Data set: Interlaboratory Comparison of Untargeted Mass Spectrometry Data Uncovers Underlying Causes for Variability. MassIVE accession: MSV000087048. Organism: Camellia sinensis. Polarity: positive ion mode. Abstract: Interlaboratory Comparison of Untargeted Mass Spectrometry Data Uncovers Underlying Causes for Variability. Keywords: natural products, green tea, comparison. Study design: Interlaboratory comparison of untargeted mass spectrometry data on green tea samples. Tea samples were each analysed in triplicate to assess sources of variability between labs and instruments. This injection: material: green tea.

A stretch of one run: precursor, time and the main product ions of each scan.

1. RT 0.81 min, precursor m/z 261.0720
strong (>30%): 134.958 179.963 186.950 211.022 229.032
medium (5-30%): 101.949 150.949 181.966 185.921 243.050

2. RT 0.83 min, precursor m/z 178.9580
strong (>30%): 97.969 107.002 116.006 134.957 139.001 141.959
medium (5-30%): 95.974 97.992 98.964 120.989

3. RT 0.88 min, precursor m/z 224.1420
strong (>30%): 93.071 165.056
medium (5-30%): 58.066 79.056 121.065 148.959 153.912 166.059 182.965
weak (<5%): 138.950

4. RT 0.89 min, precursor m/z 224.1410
strong (>30%): 93.070 121.065 165.055
medium (5-30%): 79.054 97.971 138.969 148.955 150.951 153.914 166.058

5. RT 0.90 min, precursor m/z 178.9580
strong (>30%): 97.969 107.001 134.958 139.001 141.960
medium (5-30%): 84.962 97.996 100.932 116.007 120.990

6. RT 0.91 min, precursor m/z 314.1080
strong (>30%): 97.029 136.063
medium (5-30%): 137.063 164.058 296.081
weak (<5%): 143.017 161.026 178.073 179.037 248.079

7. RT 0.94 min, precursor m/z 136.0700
strong (>30%): 76.998 96.960 97.996 98.962 98.984 107.000 116.006
medium (5-30%): 86.005 119.034 121.028

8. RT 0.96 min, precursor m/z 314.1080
strong (>30%): 97.029 136.062
medium (5-30%): 137.067 153.021 164.058 165.019 233.044 249.038 277.034 296.083

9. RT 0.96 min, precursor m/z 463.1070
strong (>30%): 139.040 315.051 417.080 445.075
medium (5-30%): 177.018 355.045 357.060 371.075 418.085 427.062

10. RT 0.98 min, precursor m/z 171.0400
strong (>30%): 89.940 96.962 112.956 128.951 130.967
medium (5-30%): 71.929 107.013 109.030 127.039 153.019

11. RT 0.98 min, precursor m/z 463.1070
strong (>30%): 139.040 315.050 417.081 445.077
medium (5-30%): 177.019 355.042 357.062 371.078 418.084 427.066

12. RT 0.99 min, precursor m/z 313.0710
strong (>30%): 165.019 233.045 249.040 267.050 277.035 295.045
medium (5-30%): 136.063 191.034 205.014 221.045

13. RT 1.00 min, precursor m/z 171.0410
strong (>30%): 89.940 96.961 109.029 112.957 128.952 130.967 153.019
medium (5-30%): 71.930 125.024 127.040

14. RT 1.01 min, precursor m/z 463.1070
strong (>30%): 139.040 315.050 417.081 445.077
medium (5-30%): 177.019 355.045 357.061 418.085 427.067 446.080

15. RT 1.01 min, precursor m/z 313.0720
strong (>30%): 165.019 233.044 249.040 267.050 277.035 295.044
medium (5-30%): 191.034 205.014 205.050 221.045

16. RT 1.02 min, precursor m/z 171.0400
strong (>30%): 89.941 96.962 109.029 112.956 128.952 130.967 153.019
medium (5-30%): 107.013 125.024 127.040

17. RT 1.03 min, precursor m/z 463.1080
strong (>30%): 139.040 315.050 417.081 445.076
medium (5-30%): 177.019 355.044 357.061 418.086 427.067 446.080

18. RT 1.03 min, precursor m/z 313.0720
strong (>30%): 165.019 233.045 249.039 267.050 277.033 295.045
medium (5-30%): 191.034 205.015 205.051 221.045

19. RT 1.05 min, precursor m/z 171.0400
strong (>30%): 89.940 96.962 109.030 112.957 128.952 130.968 153.019
medium (5-30%): 107.014 125.024 127.040

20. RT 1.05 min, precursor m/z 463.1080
strong (>30%): 139.039 315.051 417.083 418.086 445.076
medium (5-30%): 177.020 355.046 357.059 371.076 399.071

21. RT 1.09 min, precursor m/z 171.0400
strong (>30%): 89.940 96.962 109.029 112.956 125.025 127.040 128.951 130.966 153.018
medium (5-30%): 107.013

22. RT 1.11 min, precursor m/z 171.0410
strong (>30%): 89.940 96.962 109.028 112.957 125.025 127.040 128.952 130.967 153.019
medium (5-30%): 107.013

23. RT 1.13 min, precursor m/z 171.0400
strong (>30%): 89.940 96.962 112.957 128.951 130.967
medium (5-30%): 71.929 72.937 109.029 127.040 153.019

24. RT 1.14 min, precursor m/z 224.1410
strong (>30%): 93.070 165.055
medium (5-30%): 79.052 97.970 101.949 121.066 122.072 141.961 166.060 178.076

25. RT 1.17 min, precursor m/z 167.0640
strong (>30%): 96.961 124.051 128.952 149.046
medium (5-30%): 84.961 96.056 113.964 123.068 124.957 126.958

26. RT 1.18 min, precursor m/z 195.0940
strong (>30%): 118.925 133.949 138.067
medium (5-30%): 72.938 113.964 115.940 134.957 135.044 136.933 139.070

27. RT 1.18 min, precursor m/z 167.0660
strong (>30%): 96.962 124.051 128.952 149.045
medium (5-30%): 84.960 94.967 109.028 123.067 124.958 126.956

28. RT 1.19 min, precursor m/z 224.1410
strong (>30%): 121.066 165.056
medium (5-30%): 79.055 93.071 97.970 122.070 166.059 209.063
weak (<5%): 137.966 141.958

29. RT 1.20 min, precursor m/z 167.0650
strong (>30%): 96.961 120.082 128.952
medium (5-30%): 84.961 111.985 121.085 124.052 124.958 126.955 150.952

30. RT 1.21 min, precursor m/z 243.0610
strong (>30%): 167.955 168.918
medium (5-30%): 134.920 149.944 150.950 158.083 163.987 179.936 183.026 225.039

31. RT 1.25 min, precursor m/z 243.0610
strong (>30%): 167.954 168.919
medium (5-30%): 84.957 130.972 136.928 149.946 150.950 162.974 166.926 225.037

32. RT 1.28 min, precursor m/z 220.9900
strong (>30%): 93.070 121.065 134.958 165.056 179.951
medium (5-30%): 101.950 119.051 175.088 178.947 183.948

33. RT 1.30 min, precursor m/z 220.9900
strong (>30%): 93.071 134.957 165.055 175.088 179.952
medium (5-30%): 97.970 121.066 158.061 178.121 178.947

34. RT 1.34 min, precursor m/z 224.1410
strong (>30%): 165.055
medium (5-30%): 79.054 93.070 97.971 101.949 121.065 141.959 166.060
weak (<5%): 113.964 119.050

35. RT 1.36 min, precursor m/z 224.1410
strong (>30%): 165.055
medium (5-30%): 93.070 97.969 121.066 141.959 166.056
weak (<5%): 58.066 60.082 79.055 165.913

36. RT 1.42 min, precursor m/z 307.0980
strong (>30%): 139.040 230.916
medium (5-30%): 140.044 163.039 168.918 181.053 223.061 232.910 249.873
weak (<5%): 212.904

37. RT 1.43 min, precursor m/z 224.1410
strong (>30%): 93.070 165.056
medium (5-30%): 79.055 97.969 101.950 121.066 166.060 205.011
weak (<5%): 113.965 119.051

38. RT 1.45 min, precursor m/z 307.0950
strong (>30%): 139.040 230.918
medium (5-30%): 79.020 123.044 140.044 151.041 163.040 181.048 200.906 249.871

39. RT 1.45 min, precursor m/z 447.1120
strong (>30%): 123.045 299.056 401.086 429.082
medium (5-30%): 177.020 339.050 341.065 355.080 383.076 402.090

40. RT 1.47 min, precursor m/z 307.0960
strong (>30%): 139.040
medium (5-30%): 123.045 140.043 151.039 163.039 181.051 230.916
weak (<5%): 79.021 179.037 223.058

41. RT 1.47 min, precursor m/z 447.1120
strong (>30%): 123.045 299.055 401.087 429.082
medium (5-30%): 177.019 279.050 339.050 341.066 355.081 402.090

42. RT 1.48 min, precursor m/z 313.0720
strong (>30%): 165.019 233.044 249.040 267.050 277.034 295.045
medium (5-30%): 191.034 205.014 205.050 221.045

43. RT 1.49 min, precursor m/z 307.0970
strong (>30%): 139.040
medium (5-30%): 140.043 151.041 163.040 181.049 205.989 230.917 233.985 251.995
weak (<5%): 169.050

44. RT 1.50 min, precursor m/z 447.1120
strong (>30%): 123.045 299.055 401.086 429.080
medium (5-30%): 177.017 279.049 339.050 341.064 402.093 411.071

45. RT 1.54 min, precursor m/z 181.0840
strong (>30%): 97.969 138.068 141.959 163.040 163.062
medium (5-30%): 108.056 110.072 135.045 135.067 137.083

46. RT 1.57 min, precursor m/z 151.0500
strong (>30%): 72.937 113.964
medium (5-30%): 111.969 123.044 133.028
weak (<5%): 70.942 70.959 97.062 111.985 136.040

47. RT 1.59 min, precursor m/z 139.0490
strong (>30%): 98.961 98.984 102.014 121.030
medium (5-30%): 65.039 86.004 97.030 97.969 100.956 111.045

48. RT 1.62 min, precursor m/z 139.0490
strong (>30%): 98.961 98.984 100.957 102.014 121.077
medium (5-30%): 97.968 109.077 111.044 121.030 121.973

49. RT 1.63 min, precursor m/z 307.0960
strong (>30%): 139.040
medium (5-30%): 140.042 151.040 163.041 169.053 181.051 207.946 215.139 230.916 243.170

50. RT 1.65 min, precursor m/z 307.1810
strong (>30%): 139.040 243.170
medium (5-30%): 84.081 140.043 163.039 181.049 207.946 215.140 230.914 248.972

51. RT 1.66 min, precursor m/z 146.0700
strong (>30%): 118.066
medium (5-30%): 91.055 119.069
weak (<5%): 89.940 96.962 112.957 117.059

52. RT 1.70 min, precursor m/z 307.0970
strong (>30%): 139.041
medium (5-30%): 136.931 140.040 151.040 153.014 163.039 181.050 230.909 230.925 249.871

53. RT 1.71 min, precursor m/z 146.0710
strong (>30%): 79.024 89.940 91.055 96.962 105.953 105.979 112.955 118.065 134.918
medium (5-30%): 108.963

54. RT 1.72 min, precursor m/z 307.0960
strong (>30%): 139.039
medium (5-30%): 140.043 151.040 163.040 169.046 181.048 188.075 230.917 248.059 249.873

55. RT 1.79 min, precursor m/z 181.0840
strong (>30%): 97.969 124.051
medium (5-30%): 96.055 113.965 125.052 139.001 141.959 165.019
weak (<5%): 98.971 100.932

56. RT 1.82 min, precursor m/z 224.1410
strong (>30%): 93.070 121.066 165.056
medium (5-30%): 58.065 60.081 79.054 97.969 141.960 166.058
weak (<5%): 91.056

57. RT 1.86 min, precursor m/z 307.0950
strong (>30%): 139.040
medium (5-30%): 123.044 140.041 151.040 163.036 180.962 181.048 221.989 230.917 265.971

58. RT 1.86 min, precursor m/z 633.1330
strong (>30%): 313.056
medium (5-30%): 139.040 267.050 295.046 314.060 463.088
weak (<5%): 153.019 277.035 313.108 315.060

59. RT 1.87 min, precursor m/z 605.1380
strong (>30%): 139.039 219.030 267.050 279.050 357.061 417.079 435.096
medium (5-30%): 153.019 261.039 315.051

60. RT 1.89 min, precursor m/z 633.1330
strong (>30%): 313.056
medium (5-30%): 139.040 267.050 295.045 314.059 463.087
weak (<5%): 153.019 307.045 325.055 445.076

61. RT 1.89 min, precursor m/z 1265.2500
strong (>30%): 313.055 633.107
medium (5-30%): 139.039 314.058 325.056 463.087 634.108 655.090 656.095
weak (<5%): 615.093

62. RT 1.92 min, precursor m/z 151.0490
strong (>30%): 72.937 113.964 123.044 133.029
medium (5-30%): 77.039 95.050 107.051 124.048 125.060 135.044

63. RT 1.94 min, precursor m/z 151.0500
strong (>30%): 72.937 113.965
medium (5-30%): 111.971 123.045 133.029
weak (<5%): 70.941 70.958 77.039 105.035 125.061

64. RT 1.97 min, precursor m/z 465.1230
strong (>30%): 123.045 267.050 297.060 313.056
medium (5-30%): 261.039 279.050 325.055 411.070 429.081 447.091

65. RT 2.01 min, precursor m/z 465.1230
strong (>30%): 123.045 267.050 277.035 297.062 303.014 313.055
medium (5-30%): 261.041 295.044 314.059 325.055

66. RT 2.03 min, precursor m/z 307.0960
strong (>30%): 139.039
medium (5-30%): 140.043 151.040 163.040 181.051 221.984
weak (<5%): 169.053 177.055 230.922 265.974

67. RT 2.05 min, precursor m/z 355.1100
strong (>30%): 163.041
medium (5-30%): 109.031 117.032 123.045 139.039 153.020 164.047 182.015 199.003 249.013

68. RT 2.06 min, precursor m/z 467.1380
strong (>30%): 267.050 309.061 313.056 413.085 431.098 449.108
medium (5-30%): 123.045 149.061 295.046 403.102

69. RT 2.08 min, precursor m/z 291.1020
strong (>30%): 123.045 139.040
medium (5-30%): 140.043 147.045 165.055 207.066
weak (<5%): 124.048 139.074 151.040 169.051

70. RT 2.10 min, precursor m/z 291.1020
strong (>30%): 123.045 139.040
medium (5-30%): 140.043 147.045 165.056 207.066
weak (<5%): 124.048 139.074 151.040 169.050

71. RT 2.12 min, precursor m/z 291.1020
strong (>30%): 123.045 139.040
medium (5-30%): 140.044 147.045 165.055 207.066
weak (<5%): 124.050 169.050 181.049 249.077

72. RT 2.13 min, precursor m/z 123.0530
strong (>30%): 77.039 95.050 109.031
medium (5-30%): 83.064 84.008 84.082 84.943 85.031 105.035 107.084

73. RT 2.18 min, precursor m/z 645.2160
strong (>30%): 195.089
medium (5-30%): 139.041 175.107 196.092 319.082 471.094
weak (<5%): 138.067 153.021 301.064 358.129

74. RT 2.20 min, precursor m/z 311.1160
strong (>30%): 194.081
medium (5-30%): 156.983 165.017 195.076 195.087 244.997 251.024 251.989 273.013 295.011

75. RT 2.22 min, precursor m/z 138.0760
strong (>30%): 110.072
medium (5-30%): 69.045 83.062 94.028 98.962 109.041 111.053 111.076 122.025 123.044

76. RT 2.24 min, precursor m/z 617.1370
strong (>30%): 313.056
medium (5-30%): 267.051 295.045 314.059 447.092
weak (<5%): 153.019 277.035 315.061 429.084 448.096

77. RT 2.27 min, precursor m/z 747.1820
strong (>30%): 127.040 139.040 275.055 287.055 289.070 305.066 317.066 409.091 425.087 443.098

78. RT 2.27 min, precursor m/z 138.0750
strong (>30%): 83.060 98.963 98.985 110.072
medium (5-30%): 69.045 93.035 96.961 100.957 111.043 123.042

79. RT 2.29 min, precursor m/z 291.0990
strong (>30%): 123.046 139.041
medium (5-30%): 131.050 147.044 161.128 165.056 202.120 207.066 212.937 291.096

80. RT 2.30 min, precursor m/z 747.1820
strong (>30%): 127.040 139.040 151.039 275.053 287.055 289.070 305.066 409.093 425.087 443.096

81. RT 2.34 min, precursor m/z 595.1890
strong (>30%): 153.019 297.058 409.091 411.069 429.080 447.089 457.114 513.005
medium (5-30%): 139.040 367.958

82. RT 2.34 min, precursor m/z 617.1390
strong (>30%): 123.045 313.056 325.056
medium (5-30%): 153.019 267.050 295.046 307.046 314.059 429.082 447.092

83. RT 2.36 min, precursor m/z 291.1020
strong (>30%): 123.045 139.040
medium (5-30%): 140.043 147.045 165.056 207.066
weak (<5%): 124.049 139.074 169.051 249.077

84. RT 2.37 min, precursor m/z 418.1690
strong (>30%): 250.108
medium (5-30%): 139.039 205.051 251.112 262.108 327.087 355.082 400.140 401.144
weak (<5%): 274.109

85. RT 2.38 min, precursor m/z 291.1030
strong (>30%): 123.045 139.040
medium (5-30%): 139.075 140.044 147.045 165.056 207.066
weak (<5%): 124.049 151.040 249.077

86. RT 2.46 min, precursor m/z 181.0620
strong (>30%): 97.969 141.960
medium (5-30%): 95.973 98.961 100.932 165.019
weak (<5%): 113.966 139.037 139.045 163.041

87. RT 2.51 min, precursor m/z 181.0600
strong (>30%): 97.970 141.960 163.040
medium (5-30%): 95.975 98.961 100.933 113.963 135.044 165.023 181.062

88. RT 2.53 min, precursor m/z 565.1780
strong (>30%): 409.092 427.103 481.114 499.125 511.124 529.135 547.146
medium (5-30%): 379.082 428.106 512.127

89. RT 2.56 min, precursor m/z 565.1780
strong (>30%): 409.092 427.102 481.111 499.122 511.125 529.134 547.144
medium (5-30%): 379.081 428.106 512.124

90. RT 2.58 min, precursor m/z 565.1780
strong (>30%): 397.092 409.093 427.102 457.112 469.114 481.113 499.125 511.124 529.134 547.146

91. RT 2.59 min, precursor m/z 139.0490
strong (>30%): 98.962 98.985 100.957 102.013 121.029
medium (5-30%): 65.039 80.947 80.974 110.073 111.046

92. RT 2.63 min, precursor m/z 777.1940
strong (>30%): 289.071 301.071 319.082 439.103
medium (5-30%): 139.040 307.081 320.085 457.112 471.093 609.125

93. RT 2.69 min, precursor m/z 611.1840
strong (>30%): 303.052
medium (5-30%): 153.020 250.107 289.071 290.074 304.052 317.070 449.107 465.108 570.158

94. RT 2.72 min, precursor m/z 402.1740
strong (>30%): 250.108
medium (5-30%): 123.045 177.055 205.050 251.112 262.107 274.107 311.092 384.144 385.149

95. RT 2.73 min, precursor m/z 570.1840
strong (>30%): 250.108 262.109
medium (5-30%): 205.049 251.111 263.109 400.140 401.142
weak (<5%): 139.041 153.019 263.056

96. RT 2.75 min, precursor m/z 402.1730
strong (>30%): 250.108 361.000
medium (5-30%): 123.046 205.052 229.048 251.110 262.107 311.090 342.989 384.144

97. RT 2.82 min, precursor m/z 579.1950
strong (>30%): 313.070 409.090 415.102 433.113
medium (5-30%): 127.040 287.054 291.086 367.082 397.092 434.117

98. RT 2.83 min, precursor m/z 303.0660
strong (>30%): 153.019 179.035 192.995
medium (5-30%): 139.041 151.040 153.054 174.985 193.997 203.032 287.056

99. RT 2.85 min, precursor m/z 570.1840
strong (>30%): 262.108 400.139
medium (5-30%): 139.039 238.108 250.107 263.110 327.087 355.081 356.085 401.143

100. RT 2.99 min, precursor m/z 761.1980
strong (>30%): 139.040 285.076 289.070 301.071 303.086 319.081
medium (5-30%): 123.045 151.040 439.102 441.114

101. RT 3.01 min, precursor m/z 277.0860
strong (>30%): 139.040
medium (5-30%): 140.043 151.040 163.040 203.071 231.066 259.061
weak (<5%): 215.071 232.068 241.049

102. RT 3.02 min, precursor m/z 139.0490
strong (>30%): 95.050 98.963 98.985 100.958 102.014 111.045 121.029
medium (5-30%): 65.039 80.974 93.035

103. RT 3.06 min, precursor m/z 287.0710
strong (>30%): 139.040
medium (5-30%): 123.046 151.041 153.018 163.040 165.053 205.050 206.939 249.048 260.061

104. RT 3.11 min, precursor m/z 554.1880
strong (>30%): 250.108
medium (5-30%): 205.051 251.112 262.108 384.145
weak (<5%): 263.112 273.076 282.096 385.146

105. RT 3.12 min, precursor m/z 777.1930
strong (>30%): 289.071 301.071 319.081 439.102 457.114
medium (5-30%): 139.039 307.079 320.086 458.116 471.091

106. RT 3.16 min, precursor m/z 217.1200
strong (>30%): 111.045 155.071 173.082
medium (5-30%): 83.049 101.060 127.076 156.074 174.084 199.097
weak (<5%): 89.061

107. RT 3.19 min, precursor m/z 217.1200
strong (>30%): 155.071 177.092 189.092
medium (5-30%): 111.044 131.086 159.081 173.082 174.069 175.076 201.091

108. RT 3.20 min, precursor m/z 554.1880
strong (>30%): 262.107
medium (5-30%): 217.050 250.107 263.111 339.086 384.143 385.147
weak (<5%): 123.044 251.111 311.091

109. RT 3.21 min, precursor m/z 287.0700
strong (>30%): 139.039 153.017 163.039
medium (5-30%): 123.044 147.044 149.060 165.053 227.107 249.048 271.062

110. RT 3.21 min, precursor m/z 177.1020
strong (>30%): 98.961 147.047 162.065
medium (5-30%): 95.974 96.967 123.044 137.062 138.997 149.024 154.041

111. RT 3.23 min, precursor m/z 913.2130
strong (>30%): 285.076 289.071 301.071 439.101 471.092
medium (5-30%): 123.045 423.107 455.098 593.129 609.124

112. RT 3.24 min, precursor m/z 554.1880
strong (>30%): 250.108 262.107 384.143
medium (5-30%): 123.045 205.048 251.109 263.112 339.084 385.147
weak (<5%): 153.017

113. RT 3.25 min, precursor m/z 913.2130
strong (>30%): 123.045 285.076 289.070 301.071 423.108 439.103 455.097 471.092
medium (5-30%): 302.073 593.129

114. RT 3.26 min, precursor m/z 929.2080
strong (>30%): 301.071 439.103 471.092 609.123
medium (5-30%): 289.070 302.074 319.082 459.092 472.094 610.128

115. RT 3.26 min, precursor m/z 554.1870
strong (>30%): 250.108
medium (5-30%): 205.050 251.111 262.108 384.144
weak (<5%): 250.153 263.111 385.149

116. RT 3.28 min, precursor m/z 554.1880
strong (>30%): 250.108
medium (5-30%): 205.050 251.110 262.109 384.144
weak (<5%): 263.111 385.149

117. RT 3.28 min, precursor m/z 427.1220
strong (>30%): 107.050 139.040 153.018
medium (5-30%): 108.053 140.043 149.060 151.040 257.081 275.092
weak (<5%): 276.095

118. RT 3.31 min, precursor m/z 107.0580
strong (>30%): 64.982 67.055 72.938 77.036 87.005 90.006 91.056
medium (5-30%): 65.036 70.062 74.095
